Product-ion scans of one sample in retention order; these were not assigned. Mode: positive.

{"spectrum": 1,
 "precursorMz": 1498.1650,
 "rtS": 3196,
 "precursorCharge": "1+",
 "mz": [124.9992,184.0722,185.0761,186.0766],
 "rel": [5,100,22,11]}

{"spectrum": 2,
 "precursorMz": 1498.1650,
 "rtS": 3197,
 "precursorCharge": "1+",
 "mz": [734.6813,735.6890,736.6715,737.6816,738.6820,749.7464,750.6973,751.7310,760.7208,761.7203,762.6815,763.6942,764.7310,775.7181,776.7040,777.6921,919.8409,945.7739,946.8647,1130.3180,1131.0685,1439.3066],
 "rel": [26,79,100,68,21,11,16,13,22,68,99,72,27,11,15,12,6,5,5,7,16,14]}

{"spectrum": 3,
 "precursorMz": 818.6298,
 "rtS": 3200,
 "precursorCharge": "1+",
 "mz": [184.0235,478.4163,562.3422,633.6565,677.6085,757.6207,758.6256,759.5959,760.6987,800.5598],
 "rel": [41,5,7,22,92,5,28,23,100,11]}

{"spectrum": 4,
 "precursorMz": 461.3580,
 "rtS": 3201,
 "mz": [99.1228,113.1256,141.1563,149.0794,155.0755,167.0931,287.9452,289.1428,302.0572,303.1740,307.1959,321.2203,403.4514,429.4928,443.4760],
 "rel": [32,4,68,13,54,5,5,100,5,85,39,31,3,4,8]}

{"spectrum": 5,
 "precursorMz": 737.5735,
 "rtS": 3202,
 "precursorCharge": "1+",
 "mz": [124.9992,184.0722,185.0759,186.0766,187.0801],
 "rel": [3,100,35,27,3]}

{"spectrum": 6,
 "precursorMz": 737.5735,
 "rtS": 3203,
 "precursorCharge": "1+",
 "mz": [184.0340,185.0140,186.0325,187.0388],
 "rel": [100,41,31,4]}

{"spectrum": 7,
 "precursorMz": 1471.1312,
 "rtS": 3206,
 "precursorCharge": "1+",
 "mz": [734.6698,735.6525,736.6637,737.6625,748.6404,749.6919,750.6510,751.6960,918.7805,919.7538,920.7552,1412.1873],
 "rel": [45,100,97,42,9,15,14,8,5,7,4,7]}

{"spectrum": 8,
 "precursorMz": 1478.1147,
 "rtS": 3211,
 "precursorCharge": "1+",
 "mz": [718.7009,734.6388,744.7111,748.6730,758.8064,760.6724,917.7705,927.8276,1419.2197],
 "rel": [19,54,100,10,12,12,7,4,7]}

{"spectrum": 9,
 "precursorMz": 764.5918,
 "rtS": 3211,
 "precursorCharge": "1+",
 "mz": [124.9993,184.0723,185.0761,186.0767,187.0800],
 "rel": [8,100,37,37,8]}

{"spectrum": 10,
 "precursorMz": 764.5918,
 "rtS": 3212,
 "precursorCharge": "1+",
 "mz": [184.0026,185.0067,186.0045,187.0682,623.5695,705.6776,721.5288,746.6034],
 "rel": [100,44,36,10,9,9,6,5]}

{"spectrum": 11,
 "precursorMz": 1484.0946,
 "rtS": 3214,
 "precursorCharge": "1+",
 "mz": [496.3620,725.6749,734.7087,735.8853,737.0869,748.9203,750.6272,751.5912,762.4706,764.7258,836.8240,875.6963,888.4332,933.7947,934.4375,965.8481,1233.1460,1251.5201,1385.4066,1426.3167,1467.3015],
 "rel": [14,7,69,100,13,8,87,94,6,8,19,10,10,12,12,5,10,16,3,31,25]}

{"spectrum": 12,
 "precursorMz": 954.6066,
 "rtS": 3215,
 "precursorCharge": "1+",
 "mz": [317.2011,370.1718,371.1310,372.2290,375.2335,551.5031,578.7699,583.5435,631.4965,658.3882,691.8572,715.5870,744.5963,755.9342,761.9513,787.5546,891.4733,895.6448,896.6748,909.9869,918.4531,936.6764],
 "rel": [17,44,68,12,11,15,11,11,21,22,13,30,65,15,15,12,32,38,11,13,17,100]}

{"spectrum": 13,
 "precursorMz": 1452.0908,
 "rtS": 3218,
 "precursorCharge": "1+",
 "mz": [692.6791,693.4848,716.6414,718.6907,721.0555,721.7096,731.8044,732.8428,734.7246,735.6241,737.1333,748.7419,749.6333,760.7194,762.8008,901.7694,917.8540,943.6914,946.0742,1393.2938],
 "rel": [55,3,4,100,8,5,3,13,85,6,7,17,6,32,11,8,13,10,3,11]}

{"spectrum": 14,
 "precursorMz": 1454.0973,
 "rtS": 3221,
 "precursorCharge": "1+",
 "mz": [496.3262,573.7138,693.6760,694.5756,708.7113,718.7781,719.7738,720.7200,721.5249,734.7523,735.8033,736.9751,748.6771,750.8085,760.8567,761.8462,762.7661,903.7319,917.9202,1395.3093],
 "rel": [4,3,8,4,3,18,25,89,4,100,14,7,9,4,11,8,9,3,4,8]}

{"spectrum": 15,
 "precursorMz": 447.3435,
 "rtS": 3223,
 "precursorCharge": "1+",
 "mz": [85.1217,99.1249,141.1042,149.0006,287.9526,289.1138,289.8106,307.1982,431.1949],
 "rel": [19,18,74,6,5,100,4,36,3]}

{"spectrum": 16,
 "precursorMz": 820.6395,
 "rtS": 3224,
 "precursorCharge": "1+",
 "mz": [184.0000,478.4021,564.2545,635.7430,651.5908,652.3673,677.6788,678.7296,679.6049,680.2860,749.7222,761.6475,762.6383,801.9503,802.7797],
 "rel": [100,4,3,4,45,3,5,17,100,3,4,12,33,3,6]}

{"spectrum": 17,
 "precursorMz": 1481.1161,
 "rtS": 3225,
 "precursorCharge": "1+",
 "mz": [719.7202,720.6470,721.6632,734.6444,735.6425,736.7003,737.7054,744.7579,745.6815,746.6570,747.5966,748.6711,749.7392,760.5907,761.6537,762.5718,774.8220,775.7380,776.7457,917.8562,1421.2993,1422.2781],
 "rel": [14,100,67,53,99,39,9,13,24,73,83,10,9,96,67,12,9,16,9,9,9,39]}

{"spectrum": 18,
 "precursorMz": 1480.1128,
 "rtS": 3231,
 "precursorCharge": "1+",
 "mz": [718.7251,719.6849,720.6506,733.6691,734.7072,735.6796,736.7264,744.6842,745.6342,746.6270,748.6558,749.6313,760.6217,761.6310,762.7185,774.6740,775.7088,776.7299,903.7250,917.6794,943.7455,1421.2059],
 "rel": [12,28,64,11,73,53,18,36,76,100,19,9,96,28,16,16,6,12,9,9,9,18]}

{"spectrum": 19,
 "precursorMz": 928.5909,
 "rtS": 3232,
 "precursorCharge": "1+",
 "mz": [294.2325,321.1207,325.0093,346.0869,479.7011,488.7168,542.1266,604.7870,652.5388,655.6974,734.7690,776.7457,782.7004,798.7502,800.5570,842.5867,843.7220,869.6306,872.6168,885.2227,911.0742,911.9120],
 "rel": [8,6,7,20,11,7,8,7,7,7,8,6,100,6,9,6,8,16,10,7,27,33]}

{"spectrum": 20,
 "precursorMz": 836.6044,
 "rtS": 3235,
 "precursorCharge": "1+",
 "mz": [184.0038,184.9942,651.6007],
 "rel": [100,12,24]}

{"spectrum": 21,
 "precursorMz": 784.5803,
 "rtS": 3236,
 "mz": [184.0513,599.5906,600.5797,601.5815,723.8223,724.6101,725.5236],
 "rel": [24,3,16,7,13,100,44]}

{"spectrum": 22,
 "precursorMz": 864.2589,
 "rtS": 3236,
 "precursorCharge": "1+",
 "mz": [184.0944,267.0276,281.0302,341.0087,355.0618,371.1002,429.0919,445.0978,503.1515,519.2570,577.0391,593.1309,782.6782,813.7510,815.1580,815.8525,829.2760],
 "rel": [11,8,18,11,100,19,26,20,30,8,21,3,18,4,76,3,25]}

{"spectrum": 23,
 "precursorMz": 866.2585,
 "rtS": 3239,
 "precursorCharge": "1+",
 "mz": [281.0762,283.1028,341.0765,355.0883,356.0922,357.0459,371.1709,372.1355,429.0949,430.1634,431.1217,445.1485,446.1042,447.2182,503.2263,504.2438,505.2302,579.2405,801.1968,816.6599,817.2896,831.3469],
 "rel": [15,11,13,82,45,58,15,9,14,13,11,13,9,15,14,14,26,14,9,25,100,38]}

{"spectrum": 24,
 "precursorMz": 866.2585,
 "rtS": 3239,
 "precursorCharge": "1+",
 "mz": [281.1004,283.0332,355.0448,356.1134,357.0255,358.0378,359.1215,371.2034,373.1250,431.1099,432.1376,447.2004,449.1006,505.1459,507.1872,579.2350,580.3096,683.6433,817.4962,818.4813,819.2362,833.2462],
 "rel": [7,9,38,29,56,24,15,7,7,10,10,12,7,19,9,8,7,13,9,20,100,39]}

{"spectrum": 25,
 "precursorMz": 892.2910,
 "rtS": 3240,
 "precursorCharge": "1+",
 "mz": [267.0164,281.0088,341.1149,355.0736,371.1559,429.1208,445.2187,503.1820,519.2471,577.2920,707.6461,814.5868,815.2567,829.1808,833.7168,873.8953,874.8271],
 "rel": [9,16,10,100,19,22,23,24,6,16,4,7,34,18,3,5,4]}

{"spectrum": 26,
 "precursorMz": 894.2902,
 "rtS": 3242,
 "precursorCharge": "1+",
 "mz": [281.1083,282.0403,341.0689,355.1229,356.0216,357.1582,371.1516,372.2236,429.1775,430.1136,431.1157,445.1932,446.1679,447.0946,504.1668,505.2287,577.0803,578.2578,579.2681,817.2776,831.1866,876.5563],
 "rel": [22,11,19,100,68,43,22,11,14,10,14,9,10,26,8,35,8,7,18,74,34,12]}

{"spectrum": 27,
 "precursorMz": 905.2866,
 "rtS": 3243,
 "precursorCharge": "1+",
 "mz": [277.1751,278.1963,353.1417,354.1436,592.6393,635.7322,649.4963,655.4537,734.7208,757.7217,776.5868,798.0703,823.9343,842.7296,844.8074,846.6101,860.0990,860.8719,868.9706,886.9554,887.8513,888.9064],
 "rel": [28,12,20,17,12,26,19,17,13,14,17,13,12,17,25,14,29,53,34,33,100,21]}

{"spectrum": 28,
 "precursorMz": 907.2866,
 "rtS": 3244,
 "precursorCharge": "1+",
 "mz": [266.9447,281.0367,341.0786,342.0906,355.0135,356.1891,429.1335,430.2377,471.3653,504.4085,589.5730,597.7781,636.7676,762.4722,784.6945,825.8335,831.8175,847.6855,862.7411,872.8768,888.7679,889.6941],
 "rel": [22,16,14,22,20,17,100,52,8,9,9,8,18,26,16,13,9,9,19,10,26,51]}

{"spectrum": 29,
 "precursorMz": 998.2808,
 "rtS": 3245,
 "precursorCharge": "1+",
 "mz": [267.0326,281.0412,341.1220,355.1743,371.1771,415.2147,429.2119,445.2965,503.1531,519.2215,963.2563],
 "rel": [11,21,10,24,22,3,48,8,42,4,100]}

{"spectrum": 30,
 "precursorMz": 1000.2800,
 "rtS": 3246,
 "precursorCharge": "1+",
 "mz": [281.0709,341.0549,342.1609,355.1151,356.1120,357.2104,371.1251,373.1956,429.1346,430.1693,431.1985,503.1966,504.2291,505.1324,521.1605,743.2870,963.5845,965.2542],
 "rel": [10,7,3,15,10,9,5,11,18,9,13,17,7,13,3,5,8,100]}

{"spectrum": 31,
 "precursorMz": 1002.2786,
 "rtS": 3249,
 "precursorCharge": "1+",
 "mz": [267.0849,281.0335,282.0850,283.0773,284.2676,343.0543,344.1061,355.1929,357.1071,371.2090,373.1759,374.0707,429.2612,431.2462,432.0902,503.1920,504.2213,505.2969,506.1252,507.3046,966.6407,967.3744],
 "rel": [7,6,10,10,5,12,6,5,11,7,6,5,14,17,14,10,9,10,12,5,30,100]}

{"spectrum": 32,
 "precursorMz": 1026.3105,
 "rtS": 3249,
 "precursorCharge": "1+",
 "mz": [251.1016,265.0453,267.0723,281.0605,295.2612,299.1215,324.9621,327.0483,339.1534,341.0635,355.1138,371.1759,415.2255,429.1207,445.2516,503.1652,519.2686,741.3397,881.3457,947.3618,963.1969],
 "rel": [4,4,14,46,4,3,6,4,5,31,49,40,6,100,35,83,14,6,3,6,46]}

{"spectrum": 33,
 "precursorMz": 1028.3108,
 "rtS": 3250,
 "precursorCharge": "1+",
 "mz": [267.0665,268.1241,281.0976,282.1483,283.1324,341.0650,355.1471,356.1165,357.1888,371.1165,372.0811,373.1364,429.2747,430.2797,431.1909,445.1070,447.2124,503.2332,504.2011,505.2282,964.2875,965.4292],
 "rel": [15,13,37,12,12,35,39,35,28,20,17,17,100,25,57,13,27,41,38,47,18,45]}

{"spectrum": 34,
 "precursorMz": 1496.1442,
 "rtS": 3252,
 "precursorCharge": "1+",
 "mz": [734.6455,735.6528,736.6334,748.7401,749.6724,750.6680,760.6774,761.6937,762.6722,774.7716,775.6684,776.7679,918.8607,919.8896,944.7931,945.8218,1437.2684],
 "rel": [57,96,47,6,11,8,53,100,57,7,14,8,7,3,5,6,10]}

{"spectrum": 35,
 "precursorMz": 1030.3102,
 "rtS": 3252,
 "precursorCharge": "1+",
 "mz": [281.0422,283.0228,284.8256,341.0416,356.0750,357.1057,371.2201,372.1229,373.1136,429.1317,430.0778,431.2148,432.2288,447.1377,504.1242,505.1215,506.0694,507.0352,521.3843,581.3249,965.8802,967.1696],
 "rel": [24,15,15,19,36,47,27,31,28,22,55,79,41,27,36,100,33,31,17,14,23,70]}

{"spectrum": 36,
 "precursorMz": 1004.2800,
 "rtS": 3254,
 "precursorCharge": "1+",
 "mz": [281.1323,282.1393,283.0546,343.1016,345.2025,355.0877,357.1341,358.1538,373.2449,430.1848,431.1639,432.1271,433.1307,434.1725,447.2178,448.1685,504.1440,505.1401,506.2786,507.1579,729.4436,969.1749],
 "rel": [5,6,6,8,6,5,11,8,6,6,15,6,11,5,5,6,6,6,7,16,5,100]}

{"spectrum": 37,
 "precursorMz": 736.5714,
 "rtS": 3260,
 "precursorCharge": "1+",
 "mz": [184.0723,185.0759,186.0766],
 "rel": [100,24,10]}

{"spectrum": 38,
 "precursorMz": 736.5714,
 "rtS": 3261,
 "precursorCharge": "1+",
 "mz": [184.0880,185.0642,186.0732],
 "rel": [100,29,11]}

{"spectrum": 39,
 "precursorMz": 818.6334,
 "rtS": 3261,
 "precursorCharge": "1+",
 "mz": [184.0464,633.7158,677.6106,759.7639,760.6177,761.4966,800.6963],
 "rel": [12,6,38,3,100,3,7]}

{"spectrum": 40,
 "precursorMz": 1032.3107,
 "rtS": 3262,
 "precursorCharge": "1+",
 "mz": [281.0484,283.0899,342.1978,343.0363,344.1178,355.2029,356.1276,357.1050,358.1385,372.2851,373.0891,431.1486,432.0807,433.2185,434.1354,447.1473,506.1068,507.2345,508.3044,967.5867,969.2915,1015.0997],
 "rel": [52,35,32,31,52,64,37,67,52,29,46,81,60,87,33,35,100,78,29,41,80,33]}

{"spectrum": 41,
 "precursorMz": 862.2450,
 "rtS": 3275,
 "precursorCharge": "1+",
 "mz": [184.0011,184.7845,223.0936,266.9618,281.0590,341.0915,355.0432,371.2025,415.1368,429.1609,445.1150,447.2132,519.2288,676.6073,677.6672,721.6472,760.7756,775.6112,801.6757,802.6443,844.4642,845.6016],
 "rel": [100,12,11,25,20,36,52,65,11,65,80,15,19,12,14,9,10,11,8,15,35,10]}

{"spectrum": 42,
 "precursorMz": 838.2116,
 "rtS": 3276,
 "mz": [184.0490,185.0113,341.0537,343.0638,355.1583,356.1741,357.0743,371.0957,372.1120,373.0979,374.0706,375.0886,430.1211,431.1402,433.1810,446.1796,447.1498,448.1430,449.1715,521.1997,652.6079,653.5890],
 "rel": [100,18,7,12,7,13,16,11,13,29,9,8,10,23,10,9,34,15,18,8,23,29]}

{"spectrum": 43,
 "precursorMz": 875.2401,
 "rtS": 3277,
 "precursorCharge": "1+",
 "mz": [156.0157,184.0722,185.0771,197.0563,221.0664,222.0517,291.2360,292.1301,343.3918,482.7839,551.9431,740.7849,854.4413],
 "rel": [3,100,5,4,17,7,3,14,4,3,3,3,3]}

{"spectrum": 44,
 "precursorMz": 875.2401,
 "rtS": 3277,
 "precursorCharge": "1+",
 "mz": [184.0022,221.1799,222.1437,292.1173,293.1265,505.5370,506.5815,590.3997,591.3391,603.6058,689.8470,690.6302,691.7491,692.6985,786.6489,813.9095,814.6722,815.6913,816.6237,829.9119,856.7964,857.8737],
 "rel": [28,13,14,100,17,15,15,13,9,9,23,12,23,10,19,9,37,71,27,9,67,43]}

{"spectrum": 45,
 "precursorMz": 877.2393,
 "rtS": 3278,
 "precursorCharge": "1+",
 "mz": [300.0023,419.2108,478.3167,504.3488,505.5615,534.4071,550.1843,560.3726,561.3690,577.4791,578.5227,592.6672,631.5341,638.6741,684.8191,816.5885,817.6292,818.5211,834.4932,840.8217,858.8674,859.9188],
 "rel": [49,26,100,97,34,25,25,74,33,43,35,25,28,37,31,81,48,38,38,24,83,92]}

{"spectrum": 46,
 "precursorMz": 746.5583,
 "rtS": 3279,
 "mz": [184.0194,577.5876,603.6432,604.6332,605.5828,606.2925,703.5166],
 "rel": [13,6,9,13,100,3,5]}

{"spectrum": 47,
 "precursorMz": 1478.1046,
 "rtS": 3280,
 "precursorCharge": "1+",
 "mz": [716.8835,717.8198,718.7506,726.6973,732.6688,734.6425,735.8460,744.7580,745.6014,748.7080,758.7166,760.6920,761.7365,762.6113,774.7690,810.8647,865.6415,1374.2462,1418.2280,1419.2710,1448.3234,1460.0883],
 "rel": [4,10,37,5,8,42,8,100,8,12,12,32,5,7,6,9,6,4,5,4,8,6]}

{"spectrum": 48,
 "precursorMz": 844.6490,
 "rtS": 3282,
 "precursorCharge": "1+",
 "mz": [183.9771,478.3435,560.3058,562.4246,580.4078,588.4022,659.6301,703.7252,784.7488,785.6635,786.7407,801.7806,825.9567,826.7064],
 "rel": [22,5,3,4,4,7,72,100,11,15,13,3,4,33]}

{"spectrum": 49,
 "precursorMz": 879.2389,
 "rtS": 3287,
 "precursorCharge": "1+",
 "mz": [156.9622,184.0721,200.1678,221.0207,237.8053,277.1277,302.0068,361.9373,402.8259,428.7417,448.9396,450.8734,465.9452,478.3223,481.0016,504.3415,632.5538,811.1445],
 "rel": [5,100,5,6,6,13,32,7,7,6,7,5,6,7,6,10,7,8]}

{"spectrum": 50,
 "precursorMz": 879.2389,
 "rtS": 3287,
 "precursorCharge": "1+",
 "mz": [302.0347,355.1926,478.4106,479.3908,504.4992,505.3559,506.3951,563.2966,622.1663,640.2289,693.7657,802.2145,818.6285,819.6107,820.6552,833.7994,834.7128,835.7163,836.6102,844.1703,860.7479,861.7090],
 "rel": [39,22,84,41,65,40,33,26,21,22,21,22,29,65,37,29,40,47,21,36,96,100]}

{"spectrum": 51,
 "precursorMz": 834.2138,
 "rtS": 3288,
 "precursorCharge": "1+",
 "mz": [146.9810,149.0439,184.0722,223.0621,225.0416,281.0497,285.0080,299.0601,341.0162,355.0678,359.0266,429.0863,649.5132,650.5152,651.5206],
 "rel": [12,5,100,12,6,12,17,16,12,51,19,5,4,22,5]}

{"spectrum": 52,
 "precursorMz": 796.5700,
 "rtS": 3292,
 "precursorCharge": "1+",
 "mz": [184.0000,627.5842,653.5864,654.7091,655.6188],
 "rel": [15,13,8,20,100]}

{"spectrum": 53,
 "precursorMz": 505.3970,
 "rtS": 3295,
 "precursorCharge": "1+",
 "mz": [95.0852,109.1005,123.1152,147.8685,149.0436,156.9171,163.0147,281.0495,299.0596,316.7521,323.0138,335.9903,342.0522,350.6990,404.2061,419.1151,447.2808],
 "rel": [62,100,56,38,61,46,68,90,67,51,43,53,40,46,72,52,93]}

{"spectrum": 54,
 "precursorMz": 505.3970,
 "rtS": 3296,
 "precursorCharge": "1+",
 "mz": [221.0785,266.2356,281.0536,282.1455,283.0197,342.9981,364.3887,401.0891,417.0645,442.2942,445.3141,446.4148,447.4105,449.4099,459.5383,460.3717,470.3662,486.4911,487.4684,488.3744,489.1299,497.0072],
 "rel": [8,11,22,16,55,8,12,7,30,8,32,14,41,11,15,40,8,9,100,24,17,10]}

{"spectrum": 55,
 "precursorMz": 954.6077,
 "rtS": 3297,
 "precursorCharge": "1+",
 "mz": [255.2390,344.1163,370.1505,394.1597,610.5485,611.4944,612.6870,617.4197,630.8773,647.5382,653.6161,698.5884,702.7246,771.6300,789.0850,808.7617,837.8396,868.5496,895.1046,895.7244,936.8265,945.7550],
 "rel": [10,17,15,17,10,24,19,9,20,10,11,17,10,11,9,32,13,12,19,23,100,15]}

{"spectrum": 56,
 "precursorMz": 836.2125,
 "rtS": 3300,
 "mz": [184.0133,184.8618,267.0609,269.0300,281.0101,341.0246,342.0339,343.0591,355.0887,356.1337,357.0940,371.0957,372.1920,373.1980,429.0989,430.1890,431.1364,445.2014,446.2057,447.1621,651.6036,776.6936],
 "rel": [100,4,8,4,5,14,9,8,16,11,15,24,13,19,18,14,23,26,16,23,29,6]}

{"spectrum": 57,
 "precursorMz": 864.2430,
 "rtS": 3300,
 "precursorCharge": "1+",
 "mz": [184.0363,185.1398,207.9601,269.0246,283.2640,341.0993,355.1328,371.1273,372.0575,373.1920,430.1906,431.1278,445.2206,446.1399,447.2133,519.1285,679.5900,782.7106,804.7369,815.1758,829.2828,846.4557],
 "rel": [56,12,13,12,17,12,38,26,12,17,12,19,23,26,29,14,11,100,24,20,17,23]}

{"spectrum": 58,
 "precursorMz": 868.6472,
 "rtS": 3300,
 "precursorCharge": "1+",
 "mz": [184.0403,506.5547,514.3824,530.4033,560.3655,564.3591,584.2537,590.4001,613.7017,629.6519,683.6573,685.6320,728.5508,768.5876,780.5632,783.7136,808.5807,809.6532,810.7366,811.5537,833.6777,850.7316],
 "rel": [5,7,6,9,5,7,20,11,8,8,100,6,5,8,8,20,15,50,86,7,8,82]}

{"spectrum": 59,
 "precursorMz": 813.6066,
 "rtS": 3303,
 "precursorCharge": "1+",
 "mz": [124.9992,184.0723,185.0761,186.0767],
 "rel": [4,100,20,10]}

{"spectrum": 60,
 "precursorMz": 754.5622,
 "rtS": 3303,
 "mz": [364.2518,365.2475,366.2518,389.2833,390.3144,391.2737,392.0919,571.5743,613.5936,694.5950,695.5110,735.8331,736.6115],
 "rel": [73,100,51,26,55,39,4,8,29,4,46,6,48]}

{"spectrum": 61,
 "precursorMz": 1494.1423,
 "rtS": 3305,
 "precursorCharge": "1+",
 "mz": [734.6111,748.6536,760.6388,761.6125,774.6648,917.7179,943.8246,1435.1943],
 "rel": [89,12,100,4,15,6,4,7]}

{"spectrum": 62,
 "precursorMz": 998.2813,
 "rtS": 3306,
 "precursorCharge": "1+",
 "mz": [273.2259,281.0612,324.8741,341.0942,355.0604,370.1962,371.0608,372.1029,415.0861,429.0875,475.1059,503.1758,506.5265,535.1438,605.7239,739.4587,756.9934,786.9908,963.2714,975.6293,980.0533,980.7635],
 "rel": [8,34,10,19,36,51,71,13,8,38,8,53,9,9,8,8,11,8,100,11,23,15]}

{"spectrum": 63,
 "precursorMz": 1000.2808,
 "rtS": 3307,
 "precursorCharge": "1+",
 "mz": [271.0261,282.1206,342.0599,355.1103,357.1776,372.1423,427.4967,429.2009,430.0226,493.5613,503.2007,505.0871,636.7133,679.4863,800.0769,940.1934,940.8982,949.4177,964.0920,965.2777,982.9756,991.9070],
 "rel": [7,9,11,12,14,7,7,10,9,7,9,14,11,8,7,11,7,15,14,100,7,8]}

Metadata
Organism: Mus musculus
Acquired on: LTQ Orbitrap Velos Pro
Preparation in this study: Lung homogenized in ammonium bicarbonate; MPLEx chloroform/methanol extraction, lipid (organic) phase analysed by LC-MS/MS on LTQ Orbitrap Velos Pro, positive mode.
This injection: method: lipidomics LC-MS/MS positive mode, LTQ Orbitrap Velos Pro; time: 2 days; material: lung
Title: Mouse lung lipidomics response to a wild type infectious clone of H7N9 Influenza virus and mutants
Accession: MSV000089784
